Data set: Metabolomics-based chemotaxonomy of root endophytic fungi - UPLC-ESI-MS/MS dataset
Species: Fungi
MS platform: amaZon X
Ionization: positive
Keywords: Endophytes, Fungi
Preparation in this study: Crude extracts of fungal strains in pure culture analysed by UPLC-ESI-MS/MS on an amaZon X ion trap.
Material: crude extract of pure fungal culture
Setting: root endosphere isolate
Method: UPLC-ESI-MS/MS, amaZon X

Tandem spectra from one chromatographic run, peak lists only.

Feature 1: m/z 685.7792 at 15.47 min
#m/e, RelativeIntensity
515.2649, 1000
645.3850, 430
422.3344, 405
431.0848, 331
611.3188, 311
344.9907, 263
578.3031, 179
385.3031, 146
529.2094, 140
651.1472, 110
649.4905, 106
495.1780, 105
627.3350, 100
552.1465, 63

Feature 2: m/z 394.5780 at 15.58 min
#m/e, RelativeIntensity
134.1050, 1000
323.2306, 395
322.2101, 389
336.2130, 303
268.1607, 131
135.0961, 117
162.1034, 85
282.2403, 80
337.1526, 71
269.1393, 56
324.2517, 56
210.0807, 35
308.1791, 34
251.1144, 24

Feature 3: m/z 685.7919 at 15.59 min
#m/e, RelativeIntensity
515.2659, 1000
429.9618, 740
640.2537, 712
541.2406, 587
613.3970, 571
600.0558, 502
663.1783, 461
513.3248, 446
664.4438, 431
683.3482, 423
584.5848, 406
549.1793, 405
372.8655, 401
385.1469, 393

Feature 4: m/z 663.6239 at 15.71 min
#m/e, RelativeIntensity
607.2772, 1000
551.2480, 824
552.2435, 396
608.2742, 342
495.2246, 308
496.2353, 195
489.2747, 80
336.1119, 67
553.2511, 43
549.2557, 33
497.2009, 33
551.7946, 31
490.2973, 26
405.1996, 24

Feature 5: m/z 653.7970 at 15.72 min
#m/e, RelativeIntensity
371.1785, 1000
313.1601, 341
329.1317, 281
373.1877, 199
271.1182, 146
372.2070, 126
317.1986, 98
314.1473, 98
330.0644, 34
319.1371, 33
513.3033, 30
595.3882, 29
597.4310, 28
643.2098, 28

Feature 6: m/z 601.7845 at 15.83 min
#m/e, RelativeIntensity
349.1118, 1000
350.1605, 156
459.2353, 141
545.3258, 138
471.3218, 69
543.4926, 48
460.2002, 43
283.3044, 39
358.2093, 39
540.3118, 36
599.2851, 36
551.4395, 30
546.2860, 30
487.1633, 25

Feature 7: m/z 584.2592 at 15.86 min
#m/e, RelativeIntensity
566.4859, 1000
371.1505, 439
564.2892, 217
582.2809, 184
582.6144, 177
327.0545, 174
556.3862, 168
567.5354, 165
549.2543, 135
355.2177, 117
304.0911, 109
485.3909, 107
500.7522, 102
483.1977, 100

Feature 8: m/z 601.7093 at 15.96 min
#m/e, RelativeIntensity
349.1156, 1000
350.0599, 251
459.3732, 103
545.3484, 72
545.1332, 61
351.1949, 54
564.3680, 43
546.3710, 37
563.3702, 31
591.9602, 30
319.1274, 29
487.3965, 27
460.2202, 27
585.2447, 27

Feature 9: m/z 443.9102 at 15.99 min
#m/e, RelativeIntensity
427.2685, 1000
409.2681, 252
401.2947, 225
412.3107, 208
393.1746, 189
261.0798, 188
343.1750, 152
413.3368, 130
381.2519, 111
318.1307, 103
395.2455, 97
399.2574, 90
389.1038, 89
215.1715, 81

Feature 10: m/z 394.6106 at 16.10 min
#m/e, RelativeIntensity
134.1066, 1000
377.1418, 508
282.1752, 487
323.2585, 404
349.1854, 225
322.1805, 194
251.1348, 188
376.8092, 171
269.1013, 163
348.1989, 141
130.1533, 136
375.2585, 131
195.0285, 121
311.1805, 115

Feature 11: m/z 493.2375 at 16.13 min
#m/e, RelativeIntensity
476.3032, 1000
473.3297, 783
381.2729, 693
491.3079, 630
447.2466, 621
434.2059, 613
474.2404, 592
477.2005, 506
420.3843, 469
353.1138, 461
465.5302, 458
337.1096, 436
247.0386, 435
200.1863, 406

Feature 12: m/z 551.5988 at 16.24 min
#m/e, RelativeIntensity
323.2387, 1000
509.3641, 787
533.1830, 676
465.1085, 597
532.7040, 566
534.2319, 484
533.4779, 476
324.2400, 400
507.2286, 356
295.2113, 340
473.4980, 335
535.3065, 330
507.9614, 330
271.1722, 310

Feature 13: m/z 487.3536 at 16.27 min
#m/e, RelativeIntensity
305.1124, 1000
471.1747, 417
445.2112, 396
476.7632, 374
336.9345, 340
337.6946, 332
345.1706, 330
430.2225, 316
339.2586, 312
443.1841, 301
467.3114, 286
241.1821, 282
402.0119, 273
477.7714, 247

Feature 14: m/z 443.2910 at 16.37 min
#m/e, RelativeIntensity
261.0461, 1000
409.3029, 826
397.1090, 771
301.0803, 666
228.0220, 445
352.3352, 437
341.1084, 416
428.1616, 400
413.2984, 361
428.4227, 330
351.2411, 321
287.0853, 309
162.9930, 295
344.1231, 293

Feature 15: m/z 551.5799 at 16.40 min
#m/e, RelativeIntensity
509.2950, 1000
298.3290, 913
533.3286, 779
465.1958, 675
532.4203, 610
295.1310, 588
534.4048, 548
510.3919, 519
535.3916, 516
323.1979, 506
418.7719, 393
493.3276, 389
534.5505, 381
253.0183, 359

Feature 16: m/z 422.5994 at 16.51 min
#m/e, RelativeIntensity
336.2523, 1000
134.1092, 563
337.2300, 455
195.0842, 271
296.1870, 210
405.2120, 188
377.1410, 137
148.0856, 107
338.2393, 96
135.0731, 95
322.0914, 81
366.1744, 76
275.1664, 73
350.1695, 73

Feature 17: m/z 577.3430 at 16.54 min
#m/e, RelativeIntensity
575.2869, 1000
535.3215, 580
295.1077, 179
560.2479, 106
463.2940, 96
536.2990, 95
393.1324, 93
559.1802, 92
253.1142, 85
265.1973, 85
558.1841, 64
394.0468, 62
517.5168, 57
561.3131, 55

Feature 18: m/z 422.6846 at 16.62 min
#m/e, RelativeIntensity
336.2307, 1000
134.1020, 464
337.2172, 457
296.2146, 116
148.0944, 116
350.2783, 114
322.2100, 105
338.2385, 93
195.0758, 89
351.2539, 86
323.2222, 69
294.2123, 48
377.1234, 46
352.2634, 33

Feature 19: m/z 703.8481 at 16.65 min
#m/e, RelativeIntensity
569.3192, 1000
419.1748, 809
577.2038, 806
350.1155, 572
503.3391, 551
685.4070, 462
687.3824, 333
475.4597, 305
585.2877, 290
685.0671, 248
477.1962, 242
210.9904, 237
684.5660, 235
357.0420, 232

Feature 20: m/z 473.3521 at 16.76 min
#m/e, RelativeIntensity
455.3386, 1000
189.0325, 772
305.1186, 771
345.1397, 762
417.1014, 748
361.1088, 669
423.3284, 508
344.0998, 505
346.1169, 433
175.0328, 430
457.1634, 430
315.1357, 400
287.0272, 397
373.1553, 388

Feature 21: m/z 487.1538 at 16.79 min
#m/e, RelativeIntensity
305.1053, 1000
468.4867, 657
467.2566, 494
315.1828, 424
469.1543, 370
337.1191, 317
371.0860, 287
470.3481, 266
329.1254, 237
485.3641, 234
445.2184, 225
400.0355, 224
339.1131, 224
471.0476, 203

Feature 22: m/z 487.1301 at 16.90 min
#m/e, RelativeIntensity
305.0725, 1000
469.2831, 489
337.1299, 455
345.1754, 448
471.2754, 305
360.8701, 270
468.2821, 251
339.2426, 234
468.5479, 225
477.7372, 217
176.9691, 214
415.1608, 208
346.1513, 204
317.1452, 203

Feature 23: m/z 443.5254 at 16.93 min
#m/e, RelativeIntensity
261.0649, 1000
262.0808, 397
426.3456, 345
374.2202, 343
315.2452, 310
228.1425, 308
301.1156, 294
388.0924, 285
427.1332, 278
344.0437, 252
271.0887, 216
275.7938, 211
425.1775, 199
409.2884, 198

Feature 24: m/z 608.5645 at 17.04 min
#m/e, RelativeIntensity
354.9382, 1000
589.4843, 404
591.2571, 397
578.4165, 284
577.3893, 211
566.9904, 184
561.4809, 181
606.3640, 170
491.2094, 164
435.1468, 163
574.3342, 160
476.1069, 158
590.3979, 157
579.1876, 156

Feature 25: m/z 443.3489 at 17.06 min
#m/e, RelativeIntensity
261.0323, 1000
342.1688, 852
315.0782, 835
374.1919, 626
422.1322, 597
427.0373, 546
228.1217, 545
428.3201, 501
423.2618, 386
397.1816, 357
424.9591, 343
383.4244, 341
425.2689, 337
333.1515, 313

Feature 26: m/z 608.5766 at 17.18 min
#m/e, RelativeIntensity
354.9296, 1000
578.5012, 378
575.2427, 371
577.3953, 371
381.0856, 368
590.4816, 362
415.0741, 267
589.3656, 249
268.9374, 241
591.3990, 235
564.1628, 200
439.2715, 192
268.1796, 185
449.0236, 185

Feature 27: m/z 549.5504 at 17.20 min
#m/e, RelativeIntensity
531.3218, 1000
503.2927, 425
287.0639, 369
533.2151, 342
513.3225, 342
425.2960, 335
530.3209, 330
294.0343, 329
502.8670, 322
419.3058, 314
355.1088, 311
465.2621, 299
233.0393, 291
518.3970, 254

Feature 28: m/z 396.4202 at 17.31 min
#m/e, RelativeIntensity
340.3261, 1000
130.1399, 653
341.3740, 303
284.3043, 72
377.2659, 62
134.1280, 55
372.0029, 36
144.0500, 35
323.2230, 33
311.0988, 30
200.1998, 28
131.1346, 26
239.8658, 25
158.1248, 23

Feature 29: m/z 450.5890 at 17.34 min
#m/e, RelativeIntensity
322.2019, 1000
190.1765, 829
134.0549, 578
306.1675, 537
432.4182, 526
296.1241, 429
394.2747, 367
338.2017, 348
239.1100, 347
349.2066, 343
378.1419, 311
337.0636, 288
401.4098, 288
376.1689, 272

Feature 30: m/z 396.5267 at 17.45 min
#m/e, RelativeIntensity
130.1672, 1000
340.3343, 920
135.1360, 239
311.0731, 222
378.2413, 219
341.3176, 192
337.1744, 123
309.1772, 120
373.6615, 120
214.1155, 115
133.9896, 111
377.9357, 108
238.0218, 102
286.2719, 101

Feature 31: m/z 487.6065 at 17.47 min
#m/e, RelativeIntensity
305.0839, 1000
339.0568, 305
471.2767, 272
376.2833, 270
337.0890, 249
344.0822, 247
339.6603, 227
346.1385, 219
345.1259, 213
245.0643, 203
371.0833, 192
275.0497, 190
437.4296, 185
244.1847, 183

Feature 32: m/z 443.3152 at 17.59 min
#m/e, RelativeIntensity
261.0489, 1000
426.2723, 597
329.1790, 524
425.0387, 419
427.3937, 321
335.0508, 318
400.2243, 314
344.2895, 311
337.6783, 300
344.0037, 297
171.0096, 288
427.1120, 279
274.1495, 275
331.1324, 261

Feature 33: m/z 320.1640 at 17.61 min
#m/e, RelativeIntensity
290.0844, 1000
161.9916, 157
189.9246, 132
291.1326, 85
272.0253, 84
162.8888, 61
262.0649, 48
161.0420, 40
273.0766, 40
181.0739, 37
286.9281, 35
288.9137, 28
239.9907, 27
150.1005, 27

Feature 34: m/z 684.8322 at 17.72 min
#m/e, RelativeIntensity
428.9928, 1000
429.9596, 318
355.0024, 202
430.9563, 141
358.8952, 83
356.0241, 64
360.7979, 42
375.8422, 40
359.9202, 38
374.9016, 37
362.1469, 36
268.8640, 36
324.9621, 33
361.1740, 31

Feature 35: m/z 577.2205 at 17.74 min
#m/e, RelativeIntensity
575.3179, 1000
567.7492, 264
265.1186, 263
554.0278, 252
557.1821, 193
531.4833, 192
331.0225, 183
423.0238, 180
540.0864, 175
447.4571, 159
405.2643, 159
468.2433, 153
530.0042, 152
237.1654, 147

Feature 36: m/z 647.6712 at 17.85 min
#m/e, RelativeIntensity
441.2126, 1000
591.2903, 466
442.1935, 336
385.1415, 335
592.2803, 197
329.1563, 139
291.0175, 139
347.1258, 125
234.9972, 112
403.1297, 73
535.2208, 59
273.0304, 52
479.1817, 50
386.1893, 46

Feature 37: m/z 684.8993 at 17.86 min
#m/e, RelativeIntensity
429.0166, 1000
429.9797, 315
355.0452, 219
431.0181, 105
356.0303, 70
668.5454, 50
358.8968, 49
359.8720, 43
268.8809, 35
375.0011, 31
428.4451, 30
650.5605, 28
362.9101, 27
324.9427, 25

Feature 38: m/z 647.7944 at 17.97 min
#m/e, RelativeIntensity
441.2224, 1000
591.3198, 446
385.1711, 301
442.2430, 245
592.2725, 215
329.1403, 176
291.0500, 156
347.0873, 108
386.2119, 105
535.3276, 97
234.9774, 65
423.2296, 55
273.0966, 41
459.2399, 39

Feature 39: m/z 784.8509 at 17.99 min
#m/e, RelativeIntensity
501.3426, 1000
503.2638, 872
527.3453, 755
763.6762, 734
641.3468, 569
502.3573, 526
674.5863, 525
751.1468, 479
757.2479, 453
776.2642, 414
739.4095, 406
725.4116, 405
655.3372, 401
682.1596, 400

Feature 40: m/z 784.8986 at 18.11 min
#m/e, RelativeIntensity
529.3102, 1000
767.3317, 746
599.4222, 727
764.2972, 508
526.2916, 461
765.2369, 460
504.4234, 459
763.6097, 452
527.2411, 424
766.3243, 399
782.0168, 381
719.1640, 362
760.8385, 360
501.1396, 349

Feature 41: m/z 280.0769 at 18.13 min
#m/e, RelativeIntensity
180.0373, 1000
182.0210, 131
153.0343, 102
148.0520, 57
252.0770, 30
249.0506, 30
230.0688, 29
153.9889, 27
262.0448, 25
177.9485, 24
138.0620, 24
238.0798, 19
248.0459, 18
120.0244, 17

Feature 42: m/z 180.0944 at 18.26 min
#m/e, RelativeIntensity
153.0480, 1000
149.9908, 696
122.8969, 600
159.9337, 521
161.9277, 422
177.8969, 373
160.8880, 324
158.9580, 229
165.8654, 129
119.9889, 57
176.8619, 33
147.8301, 30

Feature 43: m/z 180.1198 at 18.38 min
#m/e, RelativeIntensity
159.9552, 1000
158.9133, 251
176.8970, 211
161.9368, 151
177.9379, 135
160.7973, 108
120.0160, 99
161.0113, 71
134.0197, 33
151.0842, 24
122.9583, 22
118.9861, 15
147.9864, 11

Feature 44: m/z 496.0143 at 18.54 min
#m/e, RelativeIntensity
367.9443, 1000
322.9662, 962
449.9846, 590
419.0396, 485
450.7456, 205
440.9828, 205
323.9863, 167
492.1664, 147
476.5541, 136
385.0586, 132
483.4817, 132
458.3044, 123
491.1929, 123
396.8639, 123

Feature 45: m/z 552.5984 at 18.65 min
#m/e, RelativeIntensity
361.8167, 1000
523.3944, 378
491.9156, 225
455.1816, 217
490.7076, 214
491.4287, 205
493.9342, 186
492.8213, 183
493.3846, 166
490.2827, 157
498.2586, 157
492.4611, 156
494.7544, 152
492.2444, 145

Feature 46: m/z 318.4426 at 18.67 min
#m/e, RelativeIntensity
191.9999, 1000
161.9196, 564
299.7535, 526
243.9178, 372
289.9585, 305
261.8922, 295
270.8807, 292
290.9696, 292
181.0142, 260
226.8888, 238
303.9672, 219
248.8979, 212
315.9477, 204
294.7827, 190

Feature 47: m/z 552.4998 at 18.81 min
#m/e, RelativeIntensity
361.8027, 1000
492.0203, 468
493.3733, 338
494.3295, 293
492.5668, 278
495.5383, 276
362.7967, 261
490.5393, 260
533.8032, 256
455.1545, 244
491.5768, 242
359.9211, 188
424.8681, 187
534.1683, 187

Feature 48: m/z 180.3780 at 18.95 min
#m/e, RelativeIntensity
160.9278, 1000
158.9207, 831
159.9409, 659
147.9455, 552
178.8289, 337
149.9282, 295
122.9594, 292
141.0530, 239
152.9906, 199
150.9280, 101
161.8910, 41

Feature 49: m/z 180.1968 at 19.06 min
#m/e, RelativeIntensity
159.8730, 1000
160.9212, 875
153.1218, 735
120.0205, 433
157.8971, 152
165.0032, 143
120.9888, 111
152.0520, 91

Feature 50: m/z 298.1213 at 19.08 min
#m/e, RelativeIntensity
280.0424, 1000
180.0228, 543
281.0595, 53
181.0004, 53
181.9957, 43
280.8117, 43
153.0205, 37
279.0609, 24
262.1278, 17
252.0989, 15
147.9580, 13

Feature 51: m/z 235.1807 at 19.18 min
#m/e, RelativeIntensity
217.0013, 1000
189.1066, 879
173.0726, 443
191.0567, 443
193.0361, 344
207.8654, 256
151.1469, 230
176.1467, 129
215.8030, 92
206.1774, 86
214.8955, 48
212.8923, 34
158.9897, 32
194.7721, 31

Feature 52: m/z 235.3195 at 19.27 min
#m/e, RelativeIntensity
159.1015, 1000
188.9930, 994
191.9704, 846
216.9760, 696
191.1237, 694
189.1205, 640
158.1468, 596
173.0744, 566
174.9551, 499
113.0748, 181
206.9883, 85
204.9590, 65
164.9560, 37

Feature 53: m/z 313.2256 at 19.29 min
#m/e, RelativeIntensity
238.8033, 1000
257.0582, 963
123.0013, 812
293.1791, 764
266.1173, 743
180.1156, 698
296.2404, 672
195.0628, 628
227.9976, 577
129.0449, 518
198.8343, 479
215.1781, 474
257.1866, 447
137.1658, 444

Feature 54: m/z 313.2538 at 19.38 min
#m/e, RelativeIntensity
298.1155, 1000
103.1156, 758
294.7431, 727
255.9308, 706
290.8968, 653
220.0843, 582
239.2712, 473
135.1784, 453
143.0511, 380
240.1465, 339
165.0845, 315
295.8027, 295
256.1071, 281
149.1464, 276
